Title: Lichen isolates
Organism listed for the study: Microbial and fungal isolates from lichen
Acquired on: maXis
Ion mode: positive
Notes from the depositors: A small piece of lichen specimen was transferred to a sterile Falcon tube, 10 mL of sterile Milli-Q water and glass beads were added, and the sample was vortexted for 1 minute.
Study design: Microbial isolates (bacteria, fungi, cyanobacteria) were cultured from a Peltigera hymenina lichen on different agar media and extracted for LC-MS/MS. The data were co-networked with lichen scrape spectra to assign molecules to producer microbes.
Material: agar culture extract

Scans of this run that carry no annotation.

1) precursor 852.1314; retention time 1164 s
[145.086, 68%]|[149.021, 91%]|[161.135, 59%]|[215.146, 79%]|[217.105, 68%]|[294.927, 97%]|[311.223, 73%]|[347.751, 70%]|[433.293, 70%]|[535.486, 70%]|[563.466, 78%]|[571.454, 65%]|[580.373, 71%]|[607.487, 65%]|[617.398, 57%]|[647.514, 68%]|[669.478, 86%]|[671.472, 64%]|[689.503, 62%]|[699.484, 54%]|[720.476, 71%]|[727.498, 78%]|[764.427, 70%]|[785.457, 67%]|[786.474, 48%]|[808.019, 60%]|[832.479, 60%]|[839.382, 59%]|[841.003, 56%]|[846.262, 59%]|[848.552, 75%]|[848.750, 81%]|[849.066, 100%]|[849.529, 59%]|[849.599, 49%]|[850.582, 44%]

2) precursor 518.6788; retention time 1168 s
[175.150, 55%]|[332.259, 59%]|[355.352, 50%]|[374.257, 54%]|[457.349, 50%]|[461.350, 49%]|[477.315, 100%]|[478.320, 47%]|[479.273, 49%]|[495.322, 43%]|[504.455, 49%]|[508.350, 45%]|[515.356, 71%]|[516.360, 58%]|[516.425, 52%]|[516.475, 47%]|[516.859, 67%]

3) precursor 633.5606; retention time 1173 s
[145.058, 23%]|[151.072, 31%]|[173.073, 30%]|[177.178, 34%]|[217.195, 30%]|[235.148, 33%]|[269.016, 31%]|[278.188, 24%]|[356.069, 29%]|[356.167, 25%]|[357.070, 23%]|[371.104, 30%]|[393.313, 29%]|[403.303, 27%]|[441.031, 27%]|[446.131, 31%]|[446.295, 29%]|[472.485, 28%]|[492.342, 25%]|[511.896, 25%]|[543.480, 29%]|[547.481, 28%]|[547.546, 32%]|[563.479, 29%]|[564.294, 23%]|[564.506, 26%]|[579.462, 24%]|[596.070, 27%]|[599.538, 25%]|[630.565, 17%]|[630.675, 27%]|[631.250, 24%]|[631.436, 100%]|[631.558, 25%]|[631.619, 25%]|[631.678, 23%]

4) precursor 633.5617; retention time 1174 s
[107.962, 16%]|[137.129, 20%]|[145.060, 23%]|[207.179, 18%]|[210.035, 16%]|[215.144, 23%]|[244.163, 19%]|[286.014, 21%]|[287.009, 16%]|[299.054, 17%]|[307.128, 18%]|[315.260, 17%]|[342.018, 18%]|[357.060, 16%]|[373.105, 15%]|[388.242, 19%]|[412.460, 16%]|[447.098, 18%]|[469.242, 27%]|[522.975, 16%]|[535.848, 18%]|[547.294, 27%]|[547.457, 17%]|[557.479, 18%]|[563.390, 16%]|[563.463, 28%]|[564.453, 16%]|[571.795, 18%]|[599.583, 14%]|[613.552, 16%]|[626.527, 16%]|[629.155, 18%]|[630.547, 13%]|[631.117, 19%]|[631.441, 100%]|[631.851, 27%]

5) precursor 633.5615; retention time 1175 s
[109.100, 48%]|[181.071, 34%]|[228.047, 42%]|[375.366, 42%]|[389.258, 42%]|[392.688, 36%]|[396.812, 36%]|[448.116, 35%]|[504.897, 42%]|[509.121, 35%]|[527.978, 42%]|[547.470, 35%]|[563.472, 61%]|[613.576, 39%]|[613.650, 32%]|[615.840, 31%]|[616.384, 39%]|[629.908, 34%]|[630.517, 35%]|[631.436, 100%]

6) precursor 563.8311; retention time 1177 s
[137.134, 58%]|[239.238, 62%]|[247.172, 46%]|[282.274, 63%]|[290.171, 54%]|[291.178, 45%]|[301.139, 51%]|[523.011, 64%]|[560.463, 46%]|[560.520, 53%]|[561.409, 100%]|[561.447, 38%]|[561.519, 49%]

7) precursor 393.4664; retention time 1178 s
[134.096, 92%]|[158.157, 92%]|[164.104, 75%]|[172.111, 73%]|[179.071, 96%]|[201.162, 77%]|[209.088, 98%]|[243.756, 100%]|[286.061, 78%]|[296.122, 82%]|[352.291, 98%]|[377.332, 75%]|[379.343, 92%]|[391.201, 78%]

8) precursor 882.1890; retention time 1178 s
[48.927, 6%]|[110.131, 6%]|[173.078, 6%]|[188.091, 8%]|[209.260, 9%]|[217.105, 100%]|[218.110, 13%]|[222.149, 9%]|[224.203, 7%]|[225.193, 8%]|[238.110, 7%]|[286.185, 7%]|[340.100, 6%]|[341.114, 7%]|[344.913, 7%]|[345.116, 7%]|[397.137, 7%]|[421.202, 8%]|[441.294, 13%]|[443.323, 6%]|[444.275, 6%]|[448.188, 6%]|[467.429, 8%]|[469.313, 7%]|[469.333, 9%]|[500.436, 7%]|[517.348, 7%]|[559.472, 6%]|[598.602, 6%]|[634.446, 7%]|[711.040, 6%]|[718.600, 6%]|[724.500, 7%]|[733.563, 7%]|[812.376, 7%]|[879.619, 7%]

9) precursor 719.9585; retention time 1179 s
[109.100, 55%]|[167.999, 51%]|[173.077, 47%]|[182.985, 58%]|[225.258, 60%]|[247.163, 57%]|[251.243, 47%]|[267.194, 48%]|[276.077, 58%]|[287.196, 47%]|[293.168, 45%]|[301.153, 57%]|[317.213, 47%]|[324.885, 86%]|[419.330, 51%]|[421.312, 60%]|[435.321, 45%]|[441.298, 78%]|[448.205, 48%]|[458.307, 68%]|[490.467, 53%]|[496.271, 49%]|[501.505, 45%]|[548.328, 60%]|[551.324, 42%]|[552.328, 57%]|[553.352, 57%]|[560.508, 53%]|[561.493, 43%]|[581.498, 74%]|[663.469, 35%]|[664.454, 36%]|[716.572, 52%]|[717.490, 100%]|[717.563, 57%]|[717.636, 52%]

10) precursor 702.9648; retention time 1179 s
[108.084, 5%]|[109.098, 4%]|[121.042, 4%]|[135.119, 8%]|[139.112, 5%]|[139.129, 4%]|[149.135, 4%]|[151.179, 4%]|[152.154, 4%]|[177.167, 4%]|[227.798, 4%]|[234.218, 4%]|[237.220, 7%]|[311.254, 4%]|[313.274, 7%]|[325.271, 4%]|[413.228, 4%]|[561.488, 100%]|[562.491, 32%]|[563.502, 36%]|[564.505, 17%]|[565.479, 12%]|[611.479, 4%]|[699.492, 8%]|[700.488, 14%]|[700.538, 6%]

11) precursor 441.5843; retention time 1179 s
[103.057, 59%]|[120.078, 59%]|[123.046, 45%]|[128.056, 76%]|[173.078, 46%]|[181.066, 44%]|[187.085, 55%]|[191.143, 44%]|[203.143, 44%]|[295.219, 49%]|[315.165, 51%]|[341.213, 50%]|[370.283, 52%]|[371.161, 61%]|[383.318, 52%]|[385.311, 51%]|[421.363, 87%]|[422.362, 44%]|[430.333, 62%]|[438.410, 100%]|[439.232, 91%]|[439.282, 49%]|[439.373, 48%]|[440.074, 45%]

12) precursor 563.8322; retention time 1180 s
[113.099, 61%]|[129.066, 46%]|[135.114, 52%]|[151.142, 73%]|[219.208, 40%]|[261.140, 46%]|[265.892, 36%]|[331.278, 43%]|[340.919, 39%]|[358.193, 42%]|[405.331, 40%]|[456.129, 40%]|[481.309, 58%]|[497.360, 44%]|[519.286, 36%]|[532.918, 44%]|[560.390, 58%]|[560.447, 51%]|[560.515, 42%]|[561.401, 100%]|[561.482, 41%]|[561.521, 39%]|[562.300, 36%]

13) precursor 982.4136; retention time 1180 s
[130.990, 7%]|[164.982, 9%]|[199.221, 8%]|[241.988, 6%]|[262.267, 8%]|[289.995, 10%]|[347.256, 8%]|[392.653, 6%]|[427.275, 7%]|[438.323, 7%]|[439.158, 5%]|[441.298, 100%]|[442.151, 7%]|[442.301, 23%]|[443.285, 6%]|[446.017, 6%]|[448.289, 6%]|[477.267, 9%]|[499.333, 7%]|[501.478, 6%]|[560.494, 7%]|[561.441, 5%]|[563.465, 16%]|[564.468, 13%]|[699.469, 7%]|[731.576, 7%]|[745.574, 5%]|[783.968, 6%]|[807.354, 6%]|[851.826, 6%]|[852.484, 5%]|[855.483, 10%]|[889.534, 6%]|[977.875, 4%]|[979.877, 5%]|[980.643, 6%]

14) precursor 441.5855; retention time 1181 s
[118.122, 79%]|[129.988, 70%]|[173.079, 65%]|[174.027, 67%]|[193.098, 56%]|[203.770, 73%]|[208.033, 56%]|[293.184, 86%]|[339.876, 65%]|[342.146, 56%]|[348.016, 61%]|[367.314, 65%]|[384.319, 64%]|[384.475, 64%]|[389.862, 68%]|[400.239, 80%]|[401.302, 77%]|[417.022, 80%]|[418.897, 83%]|[421.357, 68%]|[428.003, 55%]|[433.859, 68%]|[438.237, 62%]|[438.760, 65%]|[439.252, 68%]|[439.325, 53%]|[439.383, 50%]|[439.789, 100%]

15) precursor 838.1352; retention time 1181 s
[109.025, 24%]|[109.849, 27%]|[173.079, 100%]|[174.080, 34%]|[174.150, 23%]|[175.117, 27%]|[189.123, 23%]|[191.088, 24%]|[217.103, 34%]|[219.193, 23%]|[239.179, 23%]|[261.140, 23%]|[266.027, 25%]|[294.102, 22%]|[294.940, 41%]|[321.219, 30%]|[335.167, 21%]|[363.279, 24%]|[365.128, 22%]|[405.326, 24%]|[427.250, 23%]|[429.424, 25%]|[456.328, 25%]|[484.360, 23%]|[525.292, 21%]|[633.582, 23%]|[686.144, 23%]|[699.507, 21%]|[705.215, 27%]|[766.990, 25%]|[771.531, 23%]|[779.537, 25%]|[782.785, 22%]|[795.793, 30%]|[835.713, 30%]|[836.051, 23%]

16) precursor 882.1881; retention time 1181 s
[152.100, 4%]|[153.058, 4%]|[181.049, 4%]|[188.861, 5%]|[204.168, 4%]|[217.105, 100%]|[218.107, 5%]|[219.108, 4%]|[266.219, 4%]|[269.132, 5%]|[343.170, 5%]|[403.198, 5%]|[640.387, 5%]|[677.484, 4%]|[698.475, 6%]|[698.524, 5%]|[706.912, 5%]|[832.608, 5%]

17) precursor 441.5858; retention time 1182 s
[91.911, 80%]|[99.059, 72%]|[102.136, 76%]|[117.036, 60%]|[139.067, 57%]|[147.121, 65%]|[152.960, 53%]|[169.171, 52%]|[173.077, 59%]|[200.165, 65%]|[281.128, 47%]|[293.290, 67%]|[303.289, 68%]|[315.162, 63%]|[325.053, 47%]|[329.700, 100%]|[344.738, 48%]|[363.032, 59%]|[371.221, 57%]|[373.717, 75%]|[387.007, 55%]|[396.224, 49%]|[402.203, 53%]|[415.199, 52%]|[421.366, 73%]|[422.370, 59%]|[424.995, 48%]|[426.970, 64%]|[437.843, 49%]|[438.309, 52%]|[438.418, 73%]|[439.243, 84%]|[439.309, 44%]|[439.366, 59%]|[439.413, 44%]|[439.797, 75%]

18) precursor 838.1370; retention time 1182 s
[128.098, 16%]|[152.812, 12%]|[156.123, 12%]|[173.078, 100%]|[189.164, 11%]|[201.061, 12%]|[213.108, 11%]|[226.952, 11%]|[231.037, 11%]|[252.961, 13%]|[273.195, 11%]|[281.231, 14%]|[299.149, 12%]|[301.214, 14%]|[364.873, 12%]|[377.190, 13%]|[381.146, 16%]|[381.305, 15%]|[395.199, 14%]|[405.342, 13%]|[419.341, 14%]|[421.262, 12%]|[439.343, 13%]|[442.292, 13%]|[553.496, 11%]|[568.809, 11%]|[643.608, 13%]|[677.519, 14%]|[695.615, 12%]|[742.799, 14%]|[791.454, 11%]|[795.410, 11%]|[798.753, 12%]|[834.612, 11%]|[835.515, 20%]|[836.579, 12%]

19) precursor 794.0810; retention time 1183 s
[136.118, 76%]|[181.950, 74%]|[187.077, 59%]|[216.918, 56%]|[217.114, 77%]|[219.107, 56%]|[248.239, 62%]|[270.989, 56%]|[272.922, 62%]|[274.901, 70%]|[320.912, 79%]|[350.279, 100%]|[355.085, 53%]|[373.202, 76%]|[379.303, 65%]|[409.265, 88%]|[458.736, 73%]|[466.297, 71%]|[473.175, 56%]|[512.114, 56%]|[536.477, 73%]|[540.457, 70%]|[563.461, 74%]|[565.837, 61%]|[587.548, 68%]|[610.400, 80%]|[623.178, 59%]|[643.376, 68%]|[679.816, 73%]|[706.462, 64%]|[725.516, 55%]|[732.403, 58%]|[773.621, 56%]|[791.538, 65%]|[791.635, 70%]|[792.546, 79%]

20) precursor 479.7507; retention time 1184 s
[101.041, 19%]|[125.105, 34%]|[151.074, 21%]|[153.197, 19%]|[154.055, 25%]|[181.031, 24%]|[216.201, 19%]|[217.099, 19%]|[218.110, 21%]|[225.142, 30%]|[227.153, 28%]|[241.162, 20%]|[253.211, 23%]|[291.009, 25%]|[291.864, 25%]|[295.975, 19%]|[318.870, 20%]|[321.328, 91%]|[322.872, 20%]|[331.224, 25%]|[347.304, 26%]|[355.116, 19%]|[402.356, 23%]|[421.359, 55%]|[422.399, 25%]|[425.303, 21%]|[441.295, 75%]|[450.833, 20%]|[454.702, 23%]|[458.316, 21%]|[459.309, 23%]|[459.407, 20%]|[461.428, 100%]|[462.434, 28%]|[477.387, 34%]|[477.421, 41%]

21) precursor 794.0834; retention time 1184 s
[94.944, 63%]|[130.160, 49%]|[146.116, 65%]|[158.973, 63%]|[191.093, 51%]|[204.151, 45%]|[217.102, 100%]|[226.221, 59%]|[226.946, 42%]|[234.120, 53%]|[254.984, 44%]|[255.150, 41%]|[291.212, 49%]|[301.225, 43%]|[305.157, 58%]|[315.157, 52%]|[333.197, 53%]|[335.988, 49%]|[356.936, 43%]|[359.244, 63%]|[373.299, 62%]|[380.312, 58%]|[381.290, 42%]|[396.348, 51%]|[449.385, 55%]|[496.203, 55%]|[563.470, 97%]|[582.160, 42%]|[602.439, 49%]|[623.174, 41%]|[649.412, 47%]|[683.511, 45%]|[705.374, 78%]|[719.586, 43%]|[791.745, 90%]|[792.043, 42%]

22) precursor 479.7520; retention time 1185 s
[111.121, 15%]|[119.067, 15%]|[125.107, 30%]|[140.081, 19%]|[141.112, 17%]|[155.151, 23%]|[157.137, 19%]|[164.081, 15%]|[200.022, 17%]|[225.136, 18%]|[273.107, 14%]|[288.137, 15%]|[321.326, 64%]|[322.325, 15%]|[325.050, 16%]|[325.829, 16%]|[337.134, 17%]|[337.167, 16%]|[394.200, 16%]|[396.304, 16%]|[406.369, 15%]|[421.362, 56%]|[422.354, 18%]|[423.373, 16%]|[441.301, 55%]|[442.314, 25%]|[459.407, 15%]|[461.429, 100%]|[462.435, 40%]|[463.444, 24%]|[474.446, 19%]|[477.305, 31%]|[477.418, 15%]

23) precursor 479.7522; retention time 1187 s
[127.111, 14%]|[138.095, 15%]|[153.034, 13%]|[183.160, 12%]|[193.926, 14%]|[217.106, 14%]|[219.944, 12%]|[225.143, 11%]|[281.065, 16%]|[293.201, 12%]|[304.354, 18%]|[308.041, 16%]|[312.323, 12%]|[321.325, 35%]|[322.333, 33%]|[323.333, 11%]|[331.767, 12%]|[337.134, 12%]|[357.410, 11%]|[365.200, 17%]|[373.348, 12%]|[397.318, 15%]|[405.863, 12%]|[415.406, 11%]|[421.367, 11%]|[422.357, 20%]|[423.024, 11%]|[438.126, 15%]|[439.852, 11%]|[441.296, 30%]|[447.985, 11%]|[461.433, 100%]|[462.428, 58%]|[477.002, 17%]|[477.303, 25%]|[478.231, 15%]

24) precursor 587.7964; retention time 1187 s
[129.988, 47%]|[146.116, 45%]|[171.149, 42%]|[173.079, 100%]|[217.080, 36%]|[217.108, 39%]|[218.795, 38%]|[243.079, 40%]|[279.130, 33%]|[299.259, 33%]|[302.919, 48%]|[334.232, 35%]|[385.341, 38%]|[425.812, 53%]|[431.310, 33%]|[434.245, 43%]|[439.318, 50%]|[441.289, 35%]|[475.368, 36%]|[479.429, 36%]|[489.413, 36%]|[559.716, 59%]|[567.510, 37%]|[571.137, 33%]|[579.896, 43%]|[582.664, 37%]|[584.367, 31%]|[584.427, 59%]|[585.483, 29%]

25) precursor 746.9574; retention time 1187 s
[167.983, 45%]|[177.111, 44%]|[226.953, 35%]|[230.149, 49%]|[234.863, 51%]|[239.241, 41%]|[245.140, 41%]|[290.852, 36%]|[292.238, 38%]|[299.200, 48%]|[301.062, 37%]|[315.150, 42%]|[325.161, 40%]|[327.292, 36%]|[328.993, 37%]|[333.956, 38%]|[341.043, 50%]|[355.055, 36%]|[358.072, 40%]|[389.324, 44%]|[413.205, 100%]|[428.221, 36%]|[452.011, 39%]|[492.243, 37%]|[493.829, 37%]|[504.115, 41%]|[504.958, 41%]|[540.684, 38%]|[583.918, 46%]|[709.384, 64%]|[709.528, 39%]|[726.642, 37%]|[743.506, 39%]|[743.611, 53%]|[744.482, 36%]|[744.698, 46%]

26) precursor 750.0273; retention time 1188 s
[107.970, 16%]|[135.001, 19%]|[151.152, 17%]|[167.980, 17%]|[185.984, 24%]|[189.050, 16%]|[210.993, 53%]|[211.100, 22%]|[217.112, 16%]|[226.951, 16%]|[270.980, 20%]|[308.153, 21%]|[315.187, 27%]|[324.895, 18%]|[401.250, 19%]|[408.308, 19%]|[414.224, 18%]|[414.276, 17%]|[415.216, 16%]|[450.212, 20%]|[547.474, 18%]|[589.528, 17%]|[591.099, 22%]|[608.465, 19%]|[684.488, 17%]|[685.436, 26%]|[709.383, 27%]|[710.377, 32%]|[711.390, 20%]|[728.089, 16%]|[737.846, 18%]|[746.467, 100%]|[746.601, 16%]|[747.471, 53%]|[747.730, 26%]|[748.491, 28%]

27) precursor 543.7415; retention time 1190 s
[122.099, 71%]|[136.134, 52%]|[185.901, 61%]|[205.082, 55%]|[218.107, 59%]|[270.976, 75%]|[281.813, 59%]|[299.256, 52%]|[300.264, 93%]|[302.916, 65%]|[330.250, 59%]|[336.937, 83%]|[353.026, 58%]|[430.229, 51%]|[441.280, 59%]|[445.307, 51%]|[446.290, 55%]|[489.365, 51%]|[497.342, 52%]|[523.474, 84%]|[524.478, 100%]|[538.042, 51%]|[541.325, 59%]|[541.439, 52%]

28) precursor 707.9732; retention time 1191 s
[123.115, 7%]|[135.119, 10%]|[173.078, 9%]|[221.029, 10%]|[255.096, 10%]|[280.148, 7%]|[289.131, 9%]|[295.280, 8%]|[313.276, 8%]|[333.080, 7%]|[369.296, 8%]|[389.297, 7%]|[439.194, 7%]|[473.848, 8%]|[495.277, 7%]|[507.143, 7%]|[508.919, 7%]|[508.959, 7%]|[547.414, 8%]|[562.496, 13%]|[563.500, 70%]|[563.583, 9%]|[564.506, 14%]|[565.720, 10%]|[566.490, 8%]|[567.975, 7%]|[580.007, 8%]|[616.754, 8%]|[641.703, 9%]|[647.026, 8%]|[688.581, 8%]|[699.105, 7%]|[704.529, 32%]|[705.253, 7%]|[705.511, 100%]|[706.429, 13%]

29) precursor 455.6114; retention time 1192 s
[171.152, 73%]|[188.995, 57%]|[226.961, 60%]|[248.820, 67%]|[251.098, 60%]|[279.037, 73%]|[329.177, 69%]|[354.378, 63%]|[356.305, 80%]|[366.339, 57%]|[368.658, 50%]|[373.153, 60%]|[380.320, 56%]|[383.150, 57%]|[386.237, 60%]|[387.266, 56%]|[396.217, 61%]|[398.351, 74%]|[433.479, 67%]|[445.777, 51%]|[452.368, 50%]|[452.431, 57%]|[452.473, 50%]|[452.795, 73%]|[453.041, 59%]|[453.211, 100%]|[453.265, 61%]

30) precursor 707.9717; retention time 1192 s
[65.017, 9%]|[134.041, 7%]|[136.118, 11%]|[137.132, 7%]|[151.145, 7%]|[177.162, 8%]|[180.961, 7%]|[238.233, 7%]|[239.236, 9%]|[246.963, 7%]|[252.266, 8%]|[277.166, 9%]|[278.718, 10%]|[293.144, 7%]|[313.278, 7%]|[339.341, 8%]|[362.935, 9%]|[373.353, 7%]|[385.166, 8%]|[431.927, 9%]|[464.899, 9%]|[468.284, 7%]|[497.285, 7%]|[561.502, 10%]|[563.432, 8%]|[563.502, 39%]|[564.501, 26%]|[565.483, 26%]|[566.486, 8%]|[567.482, 7%]|[571.471, 7%]|[616.492, 7%]|[665.847, 7%]|[704.523, 20%]|[704.756, 8%]|[705.511, 100%]

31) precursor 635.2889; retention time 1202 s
[91.982, 7%]|[158.963, 39%]|[194.909, 7%]|[226.953, 100%]|[259.927, 8%]|[294.941, 7%]|[298.912, 9%]|[362.926, 60%]|[363.937, 7%]|[364.927, 9%]|[370.993, 7%]|[382.793, 11%]|[429.035, 8%]|[430.915, 73%]|[431.850, 6%]|[431.907, 10%]|[432.915, 5%]|[498.895, 22%]|[557.884, 9%]|[563.475, 13%]|[563.840, 6%]|[564.468, 9%]|[565.117, 7%]|[566.891, 11%]|[581.841, 6%]|[611.175, 6%]|[618.393, 6%]|[631.559, 7%]|[632.119, 6%]|[632.449, 6%]|[633.098, 5%]|[633.405, 12%]

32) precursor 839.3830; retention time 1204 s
[79.109, 4%]|[82.891, 6%]|[158.964, 20%]|[173.077, 9%]|[200.986, 5%]|[226.815, 4%]|[226.951, 100%]|[228.956, 8%]|[294.941, 6%]|[295.976, 4%]|[298.985, 5%]|[362.926, 6%]|[363.933, 4%]|[369.267, 4%]|[386.180, 5%]|[420.899, 5%]|[427.388, 4%]|[430.914, 29%]|[493.385, 4%]|[498.908, 10%]|[566.892, 22%]|[577.529, 5%]|[634.878, 32%]|[651.871, 4%]|[664.443, 4%]|[702.869, 18%]|[704.083, 5%]|[706.365, 4%]|[757.796, 5%]|[768.464, 4%]|[771.861, 6%]|[780.631, 4%]|[837.488, 4%]|[837.554, 5%]

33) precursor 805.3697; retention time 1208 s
[59.893, 4%]|[158.963, 12%]|[226.952, 100%]|[227.959, 4%]|[284.938, 5%]|[294.938, 6%]|[357.057, 4%]|[357.715, 5%]|[362.927, 38%]|[363.917, 6%]|[371.230, 4%]|[430.399, 5%]|[430.916, 28%]|[431.928, 5%]|[432.907, 4%]|[467.180, 5%]|[498.905, 14%]|[531.169, 5%]|[566.883, 6%]|[634.140, 4%]|[634.886, 4%]|[635.908, 5%]|[678.376, 4%]|[702.865, 12%]|[746.477, 6%]|[770.852, 6%]|[771.870, 4%]

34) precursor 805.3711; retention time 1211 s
[88.123, 7%]|[145.881, 6%]|[158.964, 20%]|[175.861, 7%]|[226.952, 100%]|[227.954, 9%]|[228.955, 5%]|[242.927, 8%]|[264.928, 5%]|[266.177, 5%]|[294.935, 19%]|[311.845, 6%]|[356.916, 6%]|[362.928, 36%]|[364.934, 6%]|[378.897, 6%]|[379.757, 5%]|[430.914, 72%]|[432.787, 5%]|[432.894, 5%]|[434.888, 6%]|[498.900, 40%]|[515.872, 5%]|[566.889, 18%]|[567.892, 9%]|[634.879, 18%]|[702.870, 11%]|[708.823, 5%]|[721.305, 6%]|[734.456, 5%]|[747.471, 6%]|[748.461, 5%]|[770.859, 11%]|[771.338, 6%]|[771.881, 6%]|[803.585, 7%]

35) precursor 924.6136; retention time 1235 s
[321.937, 4%]|[368.983, 5%]|[510.411, 5%]|[565.977, 6%]|[707.057, 4%]|[790.011, 4%]|[921.719, 4%]|[922.014, 100%]|[923.016, 18%]

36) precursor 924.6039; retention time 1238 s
[160.985, 5%]|[227.931, 5%]|[238.959, 4%]|[321.941, 5%]|[341.938, 5%]|[453.943, 5%]|[463.692, 5%]|[492.966, 6%]|[538.003, 4%]|[545.965, 5%]|[627.964, 5%]|[658.962, 5%]|[677.379, 5%]|[677.983, 5%]|[743.048, 5%]|[771.580, 4%]|[783.558, 4%]|[789.988, 8%]|[790.051, 7%]|[801.595, 4%]|[822.568, 4%]|[829.676, 5%]|[881.496, 5%]|[901.558, 4%]|[922.014, 100%]|[922.187, 8%]|[922.789, 5%]|[922.831, 5%]|[923.012, 40%]

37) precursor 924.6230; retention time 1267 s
[146.166, 5%]|[319.939, 6%]|[587.451, 5%]|[677.968, 12%]|[678.981, 10%]|[790.002, 5%]|[790.237, 6%]|[920.780, 6%]|[922.011, 100%]|[923.024, 40%]

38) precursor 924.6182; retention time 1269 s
[341.933, 6%]|[550.000, 6%]|[565.960, 10%]|[713.725, 5%]|[789.990, 7%]|[790.988, 7%]|[868.724, 4%]|[889.614, 5%]|[922.010, 100%]|[922.205, 5%]|[923.004, 24%]

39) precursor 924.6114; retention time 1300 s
[321.953, 4%]|[343.811, 4%]|[570.371, 4%]|[664.306, 4%]|[678.965, 4%]|[732.091, 4%]|[789.990, 11%]|[815.576, 4%]|[868.678, 4%]|[910.327, 4%]|[922.008, 100%]|[922.240, 5%]|[923.018, 29%]

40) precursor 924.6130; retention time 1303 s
[339.945, 5%]|[565.953, 5%]|[613.812, 6%]|[725.716, 7%]|[789.996, 14%]|[920.062, 5%]|[922.015, 100%]|[923.012, 40%]|[923.096, 6%]

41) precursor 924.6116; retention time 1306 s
[350.991, 7%]|[601.893, 6%]|[673.850, 8%]|[678.000, 7%]|[678.994, 7%]|[786.695, 7%]|[789.968, 5%]|[790.007, 11%]|[922.011, 100%]|[922.142, 6%]|[922.258, 5%]|[923.022, 21%]
